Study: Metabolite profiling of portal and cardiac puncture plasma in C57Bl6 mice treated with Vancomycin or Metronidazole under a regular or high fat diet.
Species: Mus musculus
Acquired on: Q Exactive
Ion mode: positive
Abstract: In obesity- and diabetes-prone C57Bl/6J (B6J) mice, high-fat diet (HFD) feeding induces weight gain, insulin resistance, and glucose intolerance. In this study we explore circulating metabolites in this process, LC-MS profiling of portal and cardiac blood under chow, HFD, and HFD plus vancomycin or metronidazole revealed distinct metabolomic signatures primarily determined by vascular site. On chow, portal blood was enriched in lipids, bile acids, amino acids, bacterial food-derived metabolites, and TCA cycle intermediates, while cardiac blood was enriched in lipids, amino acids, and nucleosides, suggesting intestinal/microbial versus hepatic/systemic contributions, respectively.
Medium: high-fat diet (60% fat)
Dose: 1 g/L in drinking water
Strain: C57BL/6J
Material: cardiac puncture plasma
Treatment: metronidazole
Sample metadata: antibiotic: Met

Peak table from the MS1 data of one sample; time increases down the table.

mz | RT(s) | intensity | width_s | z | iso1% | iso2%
168.065 | 258 | 2.0e5 | 10 | - | - | -
712.061 | 258 | 1.9e5 | 32 | - | - | -
154.060 | 259 | 3.4e5 | 11 | - | - | -
242.064 | 259 | 1.8e5 | 10 | - | - | -
186.075 | 259 | 4.9e5 | 10 | - | - | -
286.074 | 259 | 1.1e6 | 9 | - | - | -
138.054 | 259 | 5.9e5 | 5 | 1 | 9 | -
393.047 | 260 | 4.0e5 | 47 | - | - | -
369.349 | 260 | 3.2e5 | 1 | 1 | 29 | -
285.079 | 260 | 2.6e5 | 12 | - | - | -
138.054 | 262 | 5.7e5 | 5 | - | - | -
179.039 | 262 | 5.4e5 | 47 | - | - | -
342.042 | 262 | 5.8e5 | 49 | - | - | -
181.036 | 262 | 2.0e5 | 29 | - | - | -
554.053 | 262 | 1.8e5 | 29 | - | - | -
74.096 | 263 | 1.1e6 | 2 | - | - | -
118.086 | 263 | 4.3e5 | 5 | - | - | -
492.360 | 264 | 1.7e5 | 9 | - | - | -
263.101 | 264 | 2.2e5 | 10 | - | - | -
253.163 | 264 | 3.7e5 | 7 | - | - | -
552.057 | 264 | 2.0e5 | 25 | - | - | -
270.189 | 264 | 1.7e5 | 6 | - | - | -
173.066 | 264 | 9.7e5 | 7 | 1 | 5 | -
127.111 | 264 | 5.6e5 | 12 | - | - | -
302.068 | 265 | 4.7e5 | 11 | 1 | 7 | -
153.040 | 265 | 4.0e5 | 9 | - | - | -
553.056 | 265 | 1.7e5 | 24 | - | - | -
130.060 | 266 | 4.6e5 | 5 | - | - | -
121.071 | 266 | 7.0e5 | 1 | - | - | -
328.230 | 266 | 2.6e5 | 7 | - | - | -
121.071 | 268 | 1.5e6 | 3 | 1 | 3 | -
274.120 | 268 | 4.0e5 | 6 | 1 | 12 | 5
102.066 | 268 | 1.4e6 | 6 | - | - | -
93.036 | 269 | 1.8e6 | 6 | 1 | 3 | -
474.203 | 269 | 4.5e5 | 4 | 1 | 27 | -
214.154 | 270 | 2.3e5 | 4 | 1 | 14 | -
121.071 | 270 | 1.3e6 | 2 | - | - | -
386.272 | 271 | 1.6e5 | 10 | 1 | 24 | -
130.049 | 272 | 9.6e5 | 3 | - | - | -
550.625 | 272 | 2.6e5 | 3 | 1 | 39 | 9
74.096 | 273 | 2.1e6 | 14 | - | - | -
514.374 | 274 | 1.6e5 | 8 | 2 | 58 | -
485.353 | 274 | 1.7e5 | 9 | - | - | -
83.060 | 274 | 6.5e5 | 7 | - | - | -
180.064 | 274 | 4.6e5 | 6 | 1 | 9 | -
134.044 | 275 | 5.3e5 | 3 | - | - | -
144.981 | 275 | 3.9e5 | 24 | - | - | -
176.054 | 275 | 1.2e6 | 3 | 1 | 7 | -
134.044 | 276 | 5.1e5 | 1 | 1 | 6 | -
190.070 | 276 | 1.7e6 | 10 | - | - | -
83.060 | 276 | 6.3e5 | 2 | 1 | 6 | -
158.044 | 276 | 5.0e5 | 7 | 1 | 8 | -
233.040 | 277 | 1.8e5 | 7 | - | - | -
172.059 | 277 | 4.6e5 | 10 | - | - | -
162.075 | 277 | 3.9e5 | 11 | - | - | -
145.049 | 277 | 5.4e5 | 8 | - | - | -
146.979 | 277 | 2.5e5 | 23 | - | - | -
228.106 | 277 | 2.3e5 | 10 | - | - | -
148.060 | 277 | 2.2e5 | 9 | - | - | -
275.067 | 277 | 1.9e5 | 6 | - | - | -
214.080 | 277 | 1.6e5 | 12 | - | - | -
220.018 | 278 | 6.5e5 | 8 | 1 | 10 | 37
127.038 | 278 | 4.6e5 | 8 | - | - | -
130.049 | 278 | 1.6e6 | 9 | 1 | 5 | -
140.106 | 278 | 4.9e5 | 37 | - | - | -
332.328 | 278 | 9.8e5 | 7 | 1 | 24 | -
304.297 | 279 | 1.6e6 | 7 | 1 | 23 | 3
79.021 | 279 | 1.1e6 | 2 | - | - | -
262.178 | 279 | 5.0e5 | 18 | - | - | -
285.088 | 279 | 4.7e5 | 8 | 1 | 15 | -
262.072 | 279 | 2.9e5 | 9 | - | - | -
122.096 | 279 | 2.2e5 | 9 | 1 | 13 | -
118.049 | 279 | 2.2e5 | 5 | - | - | -
74.096 | 279 | 2.4e6 | 3 | - | - | -
168.032 | 279 | 8.4e5 | 1 | - | - | -
261.088 | 279 | 3.5e5 | 11 | 1 | 16 | -
228.267 | 279 | 2.2e5 | 9 | 1 | 14 | -
83.060 | 280 | 7.1e5 | 4 | - | - | -
276.072 | 280 | 3.8e5 | 8 | - | - | -
186.221 | 280 | 3.7e5 | 8 | 1 | 16 | -
261.129 | 280 | 2.7e5 | 6 | 1 | 12 | -
248.093 | 280 | 2.2e5 | 2 | - | - | -
204.086 | 280 | 1.7e5 | 7 | - | - | -
385.271 | 280 | 1.7e5 | 3 | - | - | -
145.049 | 280 | 6.6e5 | 3 | 1 | 8 | -
102.127 | 280 | 6.0e5 | 13 | - | - | -
464.280 | 280 | 4.3e5 | 2 | 1 | 31 | -
282.277 | 280 | 4.1e5 | 2 | 1 | 21 | -
210.096 | 280 | 3.4e5 | 9 | - | - | -
80.020 | 280 | 3.1e5 | 1 | - | - | -
361.271 | 280 | 2.0e5 | 2 | 1 | 25 | -
180.086 | 280 | 9.6e5 | 9 | 1 | 8 | -
154.016 | 280 | 9.6e5 | 2 | 1 | 5 | 7
226.036 | 280 | 8.8e5 | 2 | 1 | 8 | 5
302.068 | 280 | 8.5e5 | 11 | 1 | 6 | -
198.042 | 280 | 6.8e5 | 2 | - | - | -
480.275 | 280 | 6.7e5 | 2 | 1 | 35 | -
127.038 | 280 | 5.8e5 | 3 | 1 | 8 | -
533.322 | 280 | 5.2e5 | 2 | 1 | 31 | -
337.271 | 280 | 4.8e5 | 2 | 1 | 25 | -
184.026 | 280 | 4.0e5 | 2 | - | - | -
240.070 | 280 | 3.6e5 | 2 | - | - | -
339.286 | 280 | 3.5e5 | 2 | 1 | 29 | -
214.037 | 280 | 3.4e5 | 2 | - | - | -
498.285 | 280 | 3.1e5 | 2 | 1 | 28 | -
516.296 | 280 | 2.2e5 | 2 | 1 | 32 | -
301.072 | 280 | 2.0e5 | 11 | - | - | -
175.998 | 280 | 1.9e5 | 2 | - | - | -
171.042 | 280 | 1.8e5 | 2 | - | - | -
517.327 | 280 | 1.6e5 | 2 | 1 | 28 | -
85.028 | 281 | 7.5e5 | 10 | - | - | -
163.059 | 281 | 4.2e5 | 12 | - | - | -
97.028 | 281 | 3.5e5 | 8 | - | - | -
208.026 | 281 | 2.4e5 | 2 | - | - | -
190.013 | 281 | 2.2e5 | 2 | - | - | -
180.031 | 281 | 3.2e5 | 2 | - | - | -
137.045 | 282 | 2.8e5 | 6 | - | - | -
414.174 | 282 | 2.2e5 | 1 | - | - | -
284.204 | 282 | 7.9e5 | 3 | - | - | -
168.064 | 282 | 5.3e5 | 6 | - | - | -
250.109 | 282 | 3.4e5 | 1 | - | - | -
160.092 | 282 | 2.9e5 | 2 | - | - | -
256.173 | 283 | 1.1e6 | 6 | - | - | -
226.127 | 283 | 4.3e5 | 3 | - | - | -
322.140 | 283 | 3.0e5 | 1 | - | - | -
157.027 | 283 | 1.2e6 | 1 | - | - | -
240.179 | 283 | 6.3e5 | 3 | - | - | -
697.202 | 284 | 8.7e5 | 2 | - | - | -
160.030 | 284 | 2.6e5 | 2 | - | - | -
83.016 | 284 | 9.2e5 | 3 | - | - | -
139.053 | 284 | 8.0e5 | 5 | - | - | -
640.361 | 285 | 8.5e5 | 2 | - | - | -
160.089 | 285 | 7.5e5 | 3 | - | - | -
160.090 | 286 | 9.6e5 | 6 | - | - | -
408.406 | 286 | 4.7e5 | 2 | - | - | -
160.148 | 286 | 4.4e5 | 7 | - | - | -
160.033 | 286 | 1.6e6 | 3 | - | - | -
130.060 | 286 | 3.4e5 | 2 | - | - | -
218.047 | 287 | 1.1e6 | 3 | - | - | -
640.377 | 287 | 6.0e5 | 2 | - | - | -
151.095 | 287 | 8.5e5 | 1 | - | - | -
259.073 | 287 | 1.0e6 | 1 | - | - | -
83.015 | 287 | 9.1e5 | 2 | - | - | -
533.429 | 287 | 4.0e5 | 2 | - | - | -
101.003 | 288 | 1.8e6 | 4 | - | - | -
640.361 | 288 | 9.3e5 | 6 | - | - | -
233.061 | 288 | 1.1e6 | 2 | - | - | -
616.170 | 288 | 1.0e6 | 6 | - | - | -
160.087 | 288 | 9.7e5 | 1 | - | - | -
160.029 | 288 | 4.7e5 | 6 | - | - | -
168.064 | 289 | 9.0e5 | 4 | - | - | -
161.026 | 289 | 4.5e5 | 4 | - | - | -
533.426 | 289 | 3.8e5 | 3 | - | - | -
391.099 | 290 | 1.2e6 | 6 | - | - | -
383.113 | 291 | 4.2e5 | 2 | - | - | -
198.184 | 291 | 4.1e5 | 6 | - | - | -
408.402 | 291 | 3.9e5 | 3 | - | - | -
188.102 | 291 | 6.6e5 | 6 | - | - | -
127.038 | 292 | 1.1e6 | 1 | - | - | -
386.143 | 292 | 3.6e5 | 2 | - | - | -
231.115 | 293 | 1.7e5 | 2 | - | - | -
159.027 | 293 | 1.5e6 | 6 | - | - | -
408.418 | 294 | 2.5e5 | 4 | - | - | -
156.076 | 295 | 1.6e5 | 4 | - | - | -
160.092 | 295 | 3.2e5 | 3 | - | - | -
160.093 | 296 | 2.4e5 | 2 | - | - | -
80.027 | 297 | 1.2e6 | 2 | - | - | -
144.065 | 297 | 4.3e5 | 3 | - | - | -
533.322 | 297 | 4.5e5 | 3 | - | - | -
109.028 | 297 | 4.1e5 | 8 | - | - | -
291.067 | 297 | 1.1e6 | 2 | - | - | -
616.170 | 297 | 4.7e5 | 5 | - | - | -
79.007 | 298 | 2.8e5 | 1 | - | - | -
163.059 | 298 | 1.8e6 | 11 | - | - | -
162.075 | 298 | 9.1e5 | 11 | - | - | -
271.090 | 298 | 8.7e5 | 6 | - | - | -
383.113 | 298 | 6.4e5 | 2 | - | - | -
219.025 | 298 | 4.1e5 | 4 | - | - | -
204.085 | 298 | 3.3e5 | 2 | - | - | -
290.074 | 298 | 3.0e5 | 1 | - | - | -
81.025 | 299 | 1.7e6 | 3 | - | - | -
244.077 | 299 | 1.4e6 | 3 | 1 | 7 | -
365.102 | 299 | 5.3e5 | 2 | - | - | -
366.098 | 299 | 4.0e5 | 4 | - | - | -
410.048 | 299 | 4.0e5 | 2 | - | - | -
138.042 | 299 | 3.8e5 | 5 | - | - | -
342.137 | 299 | 2.8e5 | 2 | - | - | -
126.021 | 299 | 2.4e5 | 2 | - | - | -
97.028 | 299 | 1.4e6 | 5 | - | - | -
85.028 | 299 | 2.5e6 | 10 | - | - | -
127.038 | 299 | 1.6e6 | 9 | 1 | 8 | -
136.038 | 299 | 8.4e5 | 2 | - | - | -
270.089 | 299 | 5.9e5 | 6 | - | - | -
360.147 | 299 | 5.9e5 | 2 | - | - | -
344.079 | 299 | 3.3e5 | 4 | - | - | -
146.052 | 299 | 2.5e5 | 6 | - | - | -
154.049 | 300 | 1.9e6 | 5 | - | - | -
651.529 | 300 | 5.6e5 | 2 | - | - | -
169.027 | 300 | 2.7e5 | 2 | - | - | -
325.110 | 300 | 2.2e5 | 2 | - | - | -
